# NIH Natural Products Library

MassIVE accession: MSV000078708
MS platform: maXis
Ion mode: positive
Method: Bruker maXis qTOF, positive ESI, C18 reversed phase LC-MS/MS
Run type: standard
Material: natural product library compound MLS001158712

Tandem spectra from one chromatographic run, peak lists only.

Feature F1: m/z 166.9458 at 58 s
{"mz_array": [124.986, 134.917, 152.927, 123.007, 120.043, 112.995, 115.024],
 "intensity_array": [100, 79, 72, 68, 66, 38, 28]}

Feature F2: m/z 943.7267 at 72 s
{"mz_array": [201.072, 356.373, 280.872, 745.712, 411.888, 480.488, 676.722, 524.676, 250.901, 545.935, 418.881, 639.731, 667.686, 661.386, 712.880, 693.092, 312.858, 487.797, 614.770, 524.708, 569.876, 753.319, 442.487, 657.578, 685.880],
 "intensity_array": [100, 100, 94, 90, 77, 75, 75, 73, 71, 67, 58, 52, 50, 44, 44, 42, 40, 40, 37, 33, 33, 25, 19, 10, 10]}

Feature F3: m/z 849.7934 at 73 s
{"mz_array": [807.986, 564.988, 361.002, 492.773, 574.046, 206.988, 809.003, 523.933, 583.964, 583.997, 626.386, 648.875, 664.830, 378.909, 504.107, 593.070, 538.724, 544.950, 808.057, 590.794, 526.634],
 "intensity_array": [100, 46, 45, 40, 39, 37, 36, 35, 35, 35, 34, 33, 32, 28, 28, 27, 24, 24, 15, 14, 5]}

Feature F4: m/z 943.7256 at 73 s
{"mz_array": [406.080, 679.158, 426.841, 827.522, 863.979, 588.735, 385.891, 811.575, 682.611, 681.790, 115.013, 346.198, 917.750, 641.596, 909.887, 665.677, 774.668, 875.388, 798.131, 778.940],
 "intensity_array": [100, 90, 84, 78, 78, 71, 69, 65, 63, 59, 51, 45, 45, 43, 43, 41, 41, 39, 20, 10]}

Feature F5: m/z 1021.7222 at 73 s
{"mz_array": [943.988, 945.017, 526.524, 943.932, 452.089, 788.758, 922.187, 659.739, 869.985, 946.301, 871.412, 1007.712, 967.306, 1003.938, 672.974, 856.833, 767.660, 706.238, 324.282, 345.861],
 "intensity_array": [100, 95, 43, 43, 34, 29, 28, 25, 24, 24, 23, 23, 22, 21, 16, 15, 11, 5, 4, 4]}

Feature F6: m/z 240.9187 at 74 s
{"mz_array": [101.948, 125.057, 118.920, 154.977, 134.984, 118.998],
 "intensity_array": [100, 50, 44, 38, 20, 17]}

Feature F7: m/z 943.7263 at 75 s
{"mz_array": [634.427, 616.696, 633.925, 365.231, 901.967, 865.043, 675.687, 778.067, 599.119, 542.129, 638.338, 663.758, 215.767],
 "intensity_array": [100, 93, 91, 74, 74, 70, 52, 50, 35, 33, 30, 24, 11]}

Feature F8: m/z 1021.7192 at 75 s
{"mz_array": [944.020, 943.981, 208.166, 615.945, 528.485, 944.085, 553.823, 610.676, 359.842, 565.954, 944.986, 694.796, 804.587, 522.637, 985.021, 330.031, 891.918, 762.689, 944.746, 803.633, 951.598, 522.122, 523.820],
 "intensity_array": [100, 70, 50, 47, 45, 41, 40, 38, 36, 31, 26, 24, 24, 23, 20, 19, 19, 15, 12, 11, 11, 10, 10]}

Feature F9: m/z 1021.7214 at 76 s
{"mz_array": [943.993, 101.013, 455.824, 558.779, 423.860, 645.867, 675.019, 944.982, 525.045, 782.871, 771.574, 921.945, 946.055, 689.836, 949.811, 843.242, 1012.772, 728.814, 944.641, 686.881, 972.673, 641.111],
 "intensity_array": [100, 36, 26, 26, 26, 24, 24, 24, 23, 21, 19, 19, 19, 17, 15, 15, 15, 14, 13, 11, 10, 3]}

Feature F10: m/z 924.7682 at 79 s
{"mz_array": [922.010, 923.008, 789.991, 677.979, 565.969, 453.949, 657.985, 185.956, 413.933],
 "intensity_array": [100, 26, 14, 8, 4, 3, 3, 2, 2]}

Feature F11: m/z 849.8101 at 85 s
{"mz_array": [807.994, 175.986, 808.119, 809.048, 545.973, 480.811, 563.957, 554.718, 472.828, 809.993, 808.216, 809.002, 627.672, 808.300, 655.997, 587.268, 283.215],
 "intensity_array": [100, 44, 31, 29, 21, 19, 18, 16, 14, 14, 13, 11, 9, 8, 7, 5, 3]}

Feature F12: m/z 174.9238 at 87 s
{"mz_array": [124.011, 158.967, 156.961, 160.113, 158.092],
 "intensity_array": [100, 87, 74, 32, 23]}

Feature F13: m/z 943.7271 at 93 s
{"mz_array": [107.968, 260.717, 404.981, 639.877, 629.778, 451.488, 231.094, 620.497, 778.073, 472.875, 737.695, 276.268, 350.894, 530.789, 908.158, 754.991, 772.763, 773.239],
 "intensity_array": [100, 89, 86, 82, 77, 75, 73, 70, 68, 52, 52, 48, 48, 32, 30, 23, 11, 11]}

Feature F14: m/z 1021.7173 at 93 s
{"mz_array": [943.996, 107.968, 944.994, 101.003, 622.696, 171.060, 943.840, 569.515, 945.076, 681.987, 789.982, 778.944, 942.636, 772.885, 902.021, 943.498, 944.850, 198.103, 944.941, 304.147, 954.817, 962.304],
 "intensity_array": [100, 86, 69, 43, 40, 35, 33, 30, 29, 28, 26, 25, 22, 21, 21, 19, 15, 12, 12, 5, 5, 5]}

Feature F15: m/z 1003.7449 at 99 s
{"mz_array": [943.975, 800.663, 161.016, 688.781, 789.965, 565.944, 486.449, 571.802, 828.948, 904.210, 924.630, 944.978, 545.777, 645.690, 785.742, 863.598, 905.210, 735.039, 735.581, 905.713, 906.941, 909.214, 310.104, 851.400],
 "intensity_array": [100, 51, 50, 44, 41, 38, 36, 34, 34, 34, 32, 30, 29, 29, 28, 26, 15, 14, 10, 9, 7, 7, 5, 5]}

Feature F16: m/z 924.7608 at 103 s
{"mz_array": [922.009, 923.008, 789.992, 565.962, 677.978, 566.952, 453.947, 790.991, 321.926, 678.983, 545.944, 920.839, 921.906, 637.960],
 "intensity_array": [100, 23, 14, 6, 4, 4, 4, 4, 3, 3, 3, 2, 2, 2]}

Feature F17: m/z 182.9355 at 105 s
{"mz_array": [97.967, 100.933, 120.953, 101.956, 113.955, 115.963],
 "intensity_array": [100, 41, 34, 34, 34, 34]}

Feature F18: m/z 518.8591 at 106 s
{"mz_array": [343.319, 150.989, 325.074, 296.326, 314.995, 351.827, 408.276, 338.842, 422.673, 494.238],
 "intensity_array": [100, 98, 96, 94, 84, 80, 75, 71, 10, 10]}

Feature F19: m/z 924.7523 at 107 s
{"mz_array": [922.010, 923.013, 789.993, 677.971, 565.958, 453.950, 678.991, 790.990, 545.957, 433.948, 321.933, 342.919, 678.945, 452.941, 543.956, 454.924, 319.935, 250.910, 247.931, 428.332, 921.611, 229.931, 922.271, 763.035, 232.925, 469.890, 246.923, 351.941],
 "intensity_array": [100, 40, 14, 10, 9, 5, 5, 5, 4, 4, 3, 3, 3, 3, 3, 3, 3, 3, 3, 3, 3, 2, 2, 2, 2, 2, 2, 2]}

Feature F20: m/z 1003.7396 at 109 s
{"mz_array": [944.001, 864.364, 757.213, 809.784, 944.986, 710.926, 453.914, 769.972, 704.002, 764.619, 306.982, 761.974, 944.049, 818.142, 927.392, 302.694, 418.115],
 "intensity_array": [100, 58, 46, 41, 40, 39, 37, 32, 31, 29, 28, 28, 26, 21, 21, 5, 5]}

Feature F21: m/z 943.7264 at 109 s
{"mz_array": [371.883, 440.041, 943.724, 507.495, 299.903, 657.940, 347.910, 550.763, 357.874, 758.686, 304.897, 764.525, 902.092, 790.110, 864.533, 386.810, 572.873, 479.673, 688.927, 901.991, 668.751, 486.782, 864.574, 484.742, 863.428, 679.945, 923.020, 505.865],
 "intensity_array": [100, 89, 89, 81, 77, 77, 75, 66, 60, 58, 57, 55, 55, 51, 47, 45, 45, 43, 43, 41, 40, 38, 38, 32, 28, 26, 25, 9]}

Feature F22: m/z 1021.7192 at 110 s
{"mz_array": [944.007, 708.926, 617.808, 945.029, 715.778, 620.586, 688.107, 944.984, 943.871, 187.059, 881.658, 689.784, 739.669, 356.437, 946.238, 849.855, 923.014, 945.610, 948.799, 111.910, 212.246, 429.959],
 "intensity_array": [100, 42, 40, 38, 36, 34, 29, 29, 27, 24, 24, 19, 19, 18, 18, 16, 15, 12, 10, 4, 4, 4]}

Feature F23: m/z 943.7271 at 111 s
{"mz_array": [395.470, 453.952, 812.085, 489.989, 852.254, 903.008, 542.885, 510.855, 589.141, 758.698, 514.745, 421.761, 635.410, 689.774, 479.229, 522.004, 501.479, 940.438],
 "intensity_array": [100, 98, 92, 89, 85, 83, 77, 74, 66, 66, 57, 53, 53, 43, 40, 26, 19, 11]}

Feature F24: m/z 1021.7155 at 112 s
{"mz_array": [943.997, 818.040, 922.030, 944.967, 130.997, 690.716, 945.035, 175.037, 921.547, 395.897, 625.555, 943.915, 707.884, 248.091, 679.370, 745.778, 613.621, 714.699, 922.544, 818.951, 812.692, 878.318, 642.695, 674.875, 426.372],
 "intensity_array": [100, 36, 33, 32, 30, 29, 29, 28, 28, 27, 26, 25, 23, 22, 22, 22, 21, 21, 19, 18, 17, 15, 14, 11, 4]}

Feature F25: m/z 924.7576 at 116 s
{"mz_array": [922.009, 923.010, 789.983, 677.971, 545.962, 565.964, 433.933, 678.974, 250.917, 247.924, 321.929, 922.314, 351.973, 566.960, 330.961, 319.930, 657.965, 453.950, 268.004, 921.509, 99.059, 808.985],
 "intensity_array": [100, 38, 12, 10, 6, 5, 5, 4, 3, 3, 3, 3, 3, 3, 3, 2, 2, 2, 2, 2, 2, 2]}

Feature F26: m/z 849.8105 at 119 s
{"mz_array": [807.994, 398.921, 107.968, 312.837, 504.175, 419.912, 531.762, 658.840, 247.997, 672.803, 173.996, 591.186, 595.535, 809.031, 622.011, 808.977, 556.895, 598.740, 665.862, 810.022, 676.971, 670.678, 675.961, 486.120, 257.952, 528.289, 237.062, 575.031],
 "intensity_array": [100, 30, 28, 28, 26, 25, 25, 25, 24, 24, 23, 23, 23, 22, 21, 20, 20, 20, 19, 19, 19, 18, 17, 13, 12, 9, 8, 3]}

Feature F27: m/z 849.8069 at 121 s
{"mz_array": [807.994, 171.999, 542.663, 562.952, 372.886, 808.988, 690.653, 406.879, 533.848, 810.034, 395.007, 462.850, 679.122, 416.924, 444.835, 695.978, 730.724, 514.786, 678.920, 809.943],
 "intensity_array": [100, 32, 30, 30, 29, 27, 25, 23, 23, 22, 20, 19, 19, 18, 18, 18, 18, 15, 13, 13]}

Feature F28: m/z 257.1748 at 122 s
{"mz_array": [134.956, 147.890, 164.916, 162.959, 198.936, 180.012, 121.985, 234.938, 179.128],
 "intensity_array": [100, 35, 35, 34, 33, 27, 25, 16, 4]}

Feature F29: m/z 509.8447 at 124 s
{"mz_array": [296.943, 395.240, 195.874, 225.011, 288.877, 464.762, 313.905, 372.824, 282.055, 280.993],
 "intensity_array": [100, 77, 65, 60, 57, 47, 43, 38, 33, 8]}

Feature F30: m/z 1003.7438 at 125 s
{"mz_array": [944.005, 823.263, 742.781, 985.927, 729.766, 753.467, 834.568, 644.594, 620.959, 608.696, 946.228, 862.973, 511.873, 944.991, 666.777, 664.743, 672.194],
 "intensity_array": [100, 46, 41, 39, 38, 38, 36, 34, 28, 24, 22, 20, 18, 18, 17, 12, 6]}

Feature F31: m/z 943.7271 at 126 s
{"mz_array": [442.488, 629.814, 455.978, 559.773, 763.860, 889.128, 901.989, 677.955, 775.777, 451.539, 703.791, 938.365, 216.103, 626.760, 526.493, 715.790, 252.951, 511.776],
 "intensity_array": [100, 90, 81, 77, 75, 73, 73, 65, 65, 63, 58, 52, 48, 33, 31, 31, 10, 10]}

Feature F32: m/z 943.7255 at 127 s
{"mz_array": [836.789, 941.001, 107.960, 576.749, 316.959, 742.689, 295.837, 864.570, 687.675, 507.496, 193.993, 424.890, 610.692, 789.972, 472.924, 549.182, 566.873, 690.256, 463.775, 476.815, 680.269, 878.920],
 "intensity_array": [100, 93, 80, 76, 73, 73, 71, 67, 62, 60, 58, 58, 56, 56, 49, 49, 49, 45, 44, 40, 29, 9]}

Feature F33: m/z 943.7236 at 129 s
{"mz_array": [284.846, 735.930, 901.999, 748.167, 902.100, 394.454, 135.000, 684.579, 783.352, 745.730, 797.997, 749.654, 612.877, 723.929, 684.756, 686.836, 688.824, 686.486, 462.264, 133.877, 468.778, 562.501],
 "intensity_array": [100, 84, 80, 79, 73, 64, 46, 46, 46, 45, 45, 43, 41, 41, 32, 29, 29, 25, 14, 9, 9, 9]}

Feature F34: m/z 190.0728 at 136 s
{"mz_array": [131.050, 137.899],
 "intensity_array": [100, 84]}

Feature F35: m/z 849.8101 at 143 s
{"mz_array": [807.988, 632.824, 400.811, 359.952, 453.936, 452.919, 720.815, 314.868, 425.030, 563.949, 482.380, 693.523, 808.997, 676.003, 328.980, 775.711, 523.939, 809.977, 745.730, 324.375],
 "intensity_array": [100, 47, 44, 40, 40, 39, 39, 37, 37, 37, 34, 33, 31, 30, 28, 24, 23, 18, 17, 6]}

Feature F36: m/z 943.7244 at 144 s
{"mz_array": [382.373, 536.818, 689.895, 382.108, 902.028, 489.483, 906.984, 780.418, 681.697, 810.668, 451.987, 107.972, 530.776, 661.720, 938.414, 763.723, 834.689, 324.146, 939.994, 123.933, 403.901],
 "intensity_array": [100, 81, 78, 75, 73, 66, 61, 59, 58, 56, 49, 46, 41, 41, 37, 27, 25, 24, 20, 8, 8]}

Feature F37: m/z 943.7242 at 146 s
{"mz_array": [754.096, 107.970, 807.781, 371.055, 530.822, 489.540, 790.011, 602.897, 434.856, 139.035, 847.996, 171.980, 823.435],
 "intensity_array": [100, 90, 88, 85, 79, 77, 69, 63, 54, 44, 25, 10, 10]}

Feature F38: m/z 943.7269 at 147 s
{"mz_array": [811.389, 903.033, 598.779, 812.557, 866.620, 931.246, 185.044, 423.300, 736.565],
 "intensity_array": [100, 100, 74, 74, 54, 49, 13, 13, 13]}

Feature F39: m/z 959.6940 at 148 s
{"mz_array": [569.744, 394.801, 199.962, 808.573, 355.214, 354.895, 638.102, 146.909, 849.045, 585.678, 902.023, 586.290, 635.752, 886.649, 815.686, 300.680],
 "intensity_array": [100, 49, 44, 43, 42, 41, 38, 37, 33, 31, 29, 27, 26, 26, 21, 5]}

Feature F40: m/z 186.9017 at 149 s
{"mz_array": [116.972, 97.964, 130.949, 154.940, 148.957, 100.008],
 "intensity_array": [100, 47, 40, 38, 25, 5]}

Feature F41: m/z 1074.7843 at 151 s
{"mz_array": [154.095, 157.046, 147.994, 129.829, 792.861, 512.008, 1014.910, 687.404, 880.266, 911.612, 797.710, 119.997, 248.016, 360.727, 719.737, 808.661],
 "intensity_array": [100, 83, 54, 49, 48, 46, 40, 39, 30, 24, 13, 5, 5, 5, 5, 5]}

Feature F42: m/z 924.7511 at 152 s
{"mz_array": [922.010, 923.011, 677.975, 789.986, 565.967, 790.993, 545.965, 321.919, 453.942, 566.956, 657.943, 699.005, 675.972, 175.993, 922.448, 229.923],
 "intensity_array": [100, 29, 11, 8, 5, 4, 3, 3, 3, 2, 2, 2, 2, 2, 2, 2]}

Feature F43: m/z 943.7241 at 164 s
{"mz_array": [176.074, 229.003, 487.877, 899.467, 507.497, 604.824, 498.481, 878.714, 592.213, 928.582, 619.765, 150.965, 711.676, 689.818, 833.868, 923.029, 901.987, 525.909, 586.840, 502.872, 683.960, 780.375, 678.682, 165.100, 496.847, 460.499, 634.498, 751.246],
 "intensity_array": [100, 100, 96, 87, 83, 79, 75, 73, 65, 65, 63, 62, 62, 60, 60, 60, 58, 54, 50, 44, 44, 42, 38, 25, 25, 17, 17, 10]}

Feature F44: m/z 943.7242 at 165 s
{"mz_array": [312.954, 395.478, 680.098, 219.071, 570.961, 610.146, 747.280, 667.698, 421.019, 733.800, 404.474, 594.764, 676.159, 474.249, 448.129, 404.970],
 "intensity_array": [100, 82, 78, 76, 70, 68, 68, 60, 58, 54, 52, 52, 44, 26, 20, 10]}

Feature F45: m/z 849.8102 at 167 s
{"mz_array": [807.985, 743.699, 260.198, 451.962, 338.125, 809.157, 695.411, 328.977, 432.936, 245.936, 515.021, 417.925, 313.197, 362.862, 375.793, 808.981, 304.905, 443.280, 294.681],
 "intensity_array": [100, 49, 44, 42, 41, 41, 39, 37, 35, 33, 29, 28, 26, 26, 25, 25, 20, 20, 5]}

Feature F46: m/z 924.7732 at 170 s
{"mz_array": [922.008, 923.012, 677.980, 789.986, 790.994, 453.955, 321.932, 229.930, 678.975, 454.945, 565.956, 563.977, 249.935, 247.929, 566.936, 543.962, 250.911, 236.971, 288.188, 290.931, 319.945, 680.010, 400.995, 675.207, 921.727, 229.898, 669.056, 320.916],
 "intensity_array": [100, 37, 15, 9, 7, 6, 4, 4, 4, 3, 3, 3, 3, 3, 3, 3, 2, 2, 2, 2, 2, 2, 2, 2, 2, 2, 2, 2]}

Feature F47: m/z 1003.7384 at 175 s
{"mz_array": [943.995, 546.858, 796.626, 432.883, 597.821, 944.155, 810.953, 800.721, 816.647, 945.972, 944.962, 729.595, 943.931, 901.987, 300.752, 946.235, 196.153, 881.702],
 "intensity_array": [100, 42, 42, 30, 30, 30, 29, 27, 23, 21, 20, 19, 18, 16, 14, 14, 5, 5]}

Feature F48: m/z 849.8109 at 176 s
{"mz_array": [808.009, 704.246, 208.885, 676.014, 314.904, 471.860, 544.803, 228.915, 156.951, 628.646, 563.954, 439.846, 477.893, 662.868, 693.031, 626.791, 809.027, 470.784, 808.979, 675.838, 696.966, 571.765, 473.777, 503.823, 643.771, 656.682, 633.776, 660.262],
 "intensity_array": [100, 59, 57, 52, 51, 49, 49, 48, 44, 44, 39, 38, 38, 38, 38, 37, 37, 36, 32, 31, 30, 29, 28, 22, 22, 21, 20, 19]}

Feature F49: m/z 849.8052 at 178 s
{"mz_array": [807.995, 584.744, 563.963, 587.896, 617.741, 790.023, 611.061, 681.765, 675.947, 243.939, 633.025, 471.951, 564.966, 628.172, 644.837, 456.922, 560.019, 809.027, 568.676, 264.074],
 "intensity_array": [100, 48, 46, 46, 46, 42, 41, 36, 33, 32, 31, 26, 25, 25, 25, 23, 21, 21, 14, 5]}

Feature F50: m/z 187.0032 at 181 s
{"mz_array": [174.984, 126.967, 100.953, 105.992, 124.973, 176.972, 131.958, 98.960],
 "intensity_array": [100, 47, 43, 41, 41, 40, 28, 11]}

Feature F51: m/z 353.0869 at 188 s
{"mz_array": [144.083, 143.039, 115.054, 143.070, 210.110, 221.064, 146.059, 251.157, 112.925, 309.877, 289.135, 217.064, 196.909, 230.916, 137.059, 158.092, 308.037],
 "intensity_array": [100, 59, 53, 52, 52, 50, 48, 45, 44, 44, 41, 38, 37, 34, 32, 24, 23]}
